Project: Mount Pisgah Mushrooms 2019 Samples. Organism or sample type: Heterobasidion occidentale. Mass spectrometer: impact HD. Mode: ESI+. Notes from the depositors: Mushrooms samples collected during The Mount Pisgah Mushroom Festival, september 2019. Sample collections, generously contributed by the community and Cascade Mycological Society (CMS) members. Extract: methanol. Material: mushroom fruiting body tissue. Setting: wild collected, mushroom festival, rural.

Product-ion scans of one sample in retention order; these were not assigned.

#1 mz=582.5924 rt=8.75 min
peak | Mass | Rel. Int.
:--- | :--- | :---
1 | 158.9418 | 50
2 | 175.0130 | 26
3 | 176.0484 | 62
4 | 179.0093 | 36
5 | 184.9610 | 62
6 | 274.0741 | 26
7 | 281.2824 | 239
8 | 282.2664 | 999
9 | 283.2722 | 168
10 | 284.2727 | 24
11 | 297.1628 | 27
12 | 299.2948 | 435
13 | 300.2939 | 73
14 | 519.3447 | 42
15 | 537.5279 | 187
16 | 538.5368 | 110
17 | 579.3588 | 40

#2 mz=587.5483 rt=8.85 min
peak | Mass | Rel. Int.
:--- | :--- | :---
1 | 119.9771 | 23
2 | 123.0179 | 28
3 | 149.0723 | 28
4 | 158.9438 | 38
5 | 162.0265 | 79
6 | 175.0127 | 21
7 | 176.0477 | 48
8 | 184.9626 | 73
9 | 197.0637 | 21
10 | 216.9056 | 49
11 | 284.2757 | 24
12 | 324.0317 | 28
13 | 459.3220 | 49
14 | 460.3225 | 38
15 | 519.2607 | 24
16 | 519.3366 | 116
17 | 585.5328 | 33
18 | 587.5462 | 999

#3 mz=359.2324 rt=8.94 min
peak | Mass | Rel. Int.
:--- | :--- | :---
1 | 176.0475 | 124
2 | 179.0091 | 54
3 | 184.9626 | 154
4 | 357.1888 | 79
5 | 357.2482 | 89
6 | 359.2290 | 999

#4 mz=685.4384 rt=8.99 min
peak | Mass | Rel. Int.
:--- | :--- | :---
1 | 80.9183 | 33
2 | 133.9940 | 103
3 | 137.0342 | 37
4 | 162.9795 | 33
5 | 176.0468 | 125
6 | 200.9342 | 32
7 | 210.0347 | 56
8 | 226.9363 | 33
9 | 237.0916 | 54
10 | 287.0798 | 38
11 | 291.1445 | 33
12 | 327.3334 | 34
13 | 381.1818 | 40
14 | 489.2052 | 32
15 | 683.4350 | 833
16 | 685.4369 | 999

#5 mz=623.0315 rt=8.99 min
peak | Mass | Rel. Int.
:--- | :--- | :---
1 | 125.9695 | 75
2 | 176.0458 | 161
3 | 331.9436 | 180
4 | 354.9266 | 78
5 | 393.9646 | 290
6 | 413.9697 | 148
7 | 415.9715 | 95
8 | 455.9853 | 195
9 | 457.9818 | 90
10 | 475.9965 | 104
11 | 477.9857 | 334
12 | 540.0008 | 964
13 | 541.0107 | 161
14 | 558.0128 | 325
15 | 619.4413 | 94
16 | 620.4467 | 99
17 | 621.4280 | 87
18 | 623.0297 | 999

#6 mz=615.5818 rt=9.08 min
peak | Mass | Rel. Int.
:--- | :--- | :---
1 | 133.9957 | 21
2 | 158.9415 | 48
3 | 162.0285 | 21
4 | 176.0440 | 89
5 | 184.9590 | 19
6 | 218.9041 | 20
7 | 226.9266 | 22
8 | 244.9236 | 21
9 | 282.2766 | 25
10 | 319.1821 | 22
11 | 329.1440 | 19
12 | 341.1924 | 19
13 | 399.2261 | 21
14 | 613.3640 | 31
15 | 615.5793 | 999

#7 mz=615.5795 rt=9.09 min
peak | Mass | Rel. Int.
:--- | :--- | :---
1 | 158.9420 | 22
2 | 162.0268 | 75
3 | 176.0455 | 106
4 | 218.9023 | 21
5 | 226.9323 | 25
6 | 242.9200 | 25
7 | 244.9220 | 21
8 | 341.2001 | 28
9 | 613.3451 | 21
10 | 615.5808 | 999

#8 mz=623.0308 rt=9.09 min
peak | Mass | Rel. Int.
:--- | :--- | :---
1 | 176.0467 | 104
2 | 184.9607 | 79
3 | 311.9425 | 57
4 | 331.9405 | 119
5 | 351.9536 | 52
6 | 373.9558 | 65
7 | 393.9670 | 277
8 | 413.9716 | 115
9 | 415.9625 | 104
10 | 455.9803 | 148
11 | 457.9791 | 89
12 | 475.9940 | 195
13 | 477.9843 | 390
14 | 540.0018 | 834
15 | 541.0071 | 72
16 | 558.0157 | 288
17 | 621.4163 | 69
18 | 623.0317 | 999

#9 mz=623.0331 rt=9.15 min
peak | Mass | Rel. Int.
:--- | :--- | :---
1 | 226.9353 | 44
2 | 252.9532 | 62
3 | 289.9294 | 43
4 | 309.9391 | 55
5 | 331.9420 | 120
6 | 353.9470 | 42
7 | 373.9525 | 45
8 | 393.9656 | 195
9 | 413.9685 | 102
10 | 415.9688 | 101
11 | 455.9814 | 154
12 | 475.9902 | 134
13 | 477.9878 | 311
14 | 540.0031 | 850
15 | 541.0046 | 115
16 | 558.0128 | 248
17 | 620.4460 | 43
18 | 623.0325 | 999

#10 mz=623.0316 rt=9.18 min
peak | Mass | Rel. Int.
:--- | :--- | :---
1 | 216.9055 | 61
2 | 267.9258 | 41
3 | 289.9297 | 40
4 | 331.9477 | 49
5 | 351.9516 | 69
6 | 353.9451 | 36
7 | 393.9644 | 135
8 | 413.9720 | 57
9 | 415.9660 | 103
10 | 455.9838 | 126
11 | 457.9765 | 51
12 | 475.9860 | 169
13 | 477.9848 | 325
14 | 478.9856 | 45
15 | 540.0046 | 799
16 | 541.0084 | 103
17 | 558.0148 | 307
18 | 623.0309 | 999

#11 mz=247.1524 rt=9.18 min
peak | Mass | Rel. Int.
:--- | :--- | :---
1 | 83.0286 | 65
2 | 107.0341 | 97
3 | 124.0625 | 999
4 | 125.0627 | 96
5 | 145.0416 | 104
6 | 148.0652 | 367
7 | 163.0784 | 91
8 | 165.0919 | 158
9 | 189.0935 | 75
10 | 204.1131 | 49

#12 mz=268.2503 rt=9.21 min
peak | Mass | Rel. Int.
:--- | :--- | :---
1 | 83.0552 | 79
2 | 95.0571 | 63
3 | 105.0440 | 58
4 | 110.0722 | 58
5 | 133.9963 | 112
6 | 136.0392 | 109
7 | 149.0752 | 57
8 | 186.2018 | 175
9 | 199.0782 | 54
10 | 209.1781 | 97
11 | 224.2226 | 80
12 | 225.2227 | 71
13 | 226.2366 | 999
14 | 227.2449 | 127
15 | 268.2498 | 126
